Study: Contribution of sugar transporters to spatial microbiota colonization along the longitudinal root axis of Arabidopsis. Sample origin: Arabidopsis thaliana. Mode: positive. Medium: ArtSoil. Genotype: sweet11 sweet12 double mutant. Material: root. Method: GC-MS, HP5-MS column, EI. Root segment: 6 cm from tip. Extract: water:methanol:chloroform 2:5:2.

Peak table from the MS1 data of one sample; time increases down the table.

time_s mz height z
775 165.0 2.3e3 -
775 288.1 2.0e3 1
775 145.0 1.9e3 -
775 306.1 1.7e3 -
775 222.0 1.6e3 -
775 275.1 1.8e3 -
775 219.0 1.2e3 -
777 231.0 2.3e3 -
778 83.1 2.9e3 -
778 137.1 2.8e3 -
778 96.0 1.9e3 -
778 81.0 1.9e3 -
778 109.0 1.6e3 -
778 138.1 1.5e3 -
778 156.1 4.8e3 -
778 189.0 2.6e3 -
778 321.1 1.9e3 -
778 82.0 1.9e3 -
778 95.0 1.7e3 -
778 259.0 1.6e3 -
778 125.1 1.2e3 -
778 84.1 7.5e3 -
778 160.0 5.1e3 -
778 179.1 2.4e3 -
778 180.1 2.0e3 -
778 102.0 1.8e3 -
778 151.0 1.5e3 -
778 92.9 1.4e3 -
778 161.0 1.4e3 -
778 66.9 1.3e3 -
778 123.1 2.3e3 -
778 230.1 2.0e3 -
778 245.0 2.0e3 -
778 111.0 1.7e3 -
778 362.1 1.5e3 1
778 232.0 1.3e3 -
779 232.1 1.2e3 -
779 257.0 1.5e3 -
779 255.0 3.4e3 -
779 360.0 1.4e3 1
779 345.1 4.3e3 1
779 309.1 1.3e3 1
779 256.0 1.2e3 -
781 307.1 1.5e3 1
781 113.0 4.5e3 -
781 114.0 3.7e3 -
781 98.0 1.5e3 -
781 86.0 2.0e3 -
782 101.0 2.4e3 -
782 133.0 4.4e3 -
782 192.0 2.3e3 -
782 171.0 1.6e3 -
782 193.0 1.3e3 -
782 245.0 1.2e3 -
782 191.0 8.4e3 -
782 129.0 7.0e3 -
782 189.0 6.8e3 1
782 243.1 3.0e3 -
782 161.0 1.8e3 -
782 155.0 1.7e3 -
782 116.0 1.6e3 -
782 142.0 1.5e3 -
782 143.0 2.4e3 -
782 317.1 1.5e3 1
782 261.0 1.2e3 -
783 244.0 1.3e3 -
783 260.1 3.4e3 -
783 157.0 2.1e3 -
784 242.2 7.0e3 -
784 70.0 2.7e3 -
784 295.1 5.9e3 -
784 340.9 2.9e3 1
784 326.9 1.4e3 1
784 297.0 1.2e3 1
785 207.0 9.2e3 1
785 281.0 5.2e3 1
785 296.0 2.0e3 -
785 370.1 1.4e3 -
785 369.1 3.1e3 -
785 355.0 1.3e3 -
785 269.0 1.2e3 -
788 197.1 3.7e3 -
788 212.1 1.7e3 -
791 285.1 1.3e3 -
791 313.0 1.2e3 1
791 416.1 2.0e3 1
792 430.1 1.4e3 1
794 299.0 1.4e3 1
795 208.0 2.4e3 -
795 230.0 2.5e3 -
795 81.0 1.7e3 -
795 344.1 1.3e3 -
795 304.0 1.2e3 -
795 229.1 7.5e3 -
795 306.1 5.0e3 -
795 422.2 4.9e3 1
795 72.1 4.5e3 -
795 134.0 3.8e3 -
795 175.0 3.6e3 -
795 119.0 3.2e3 -
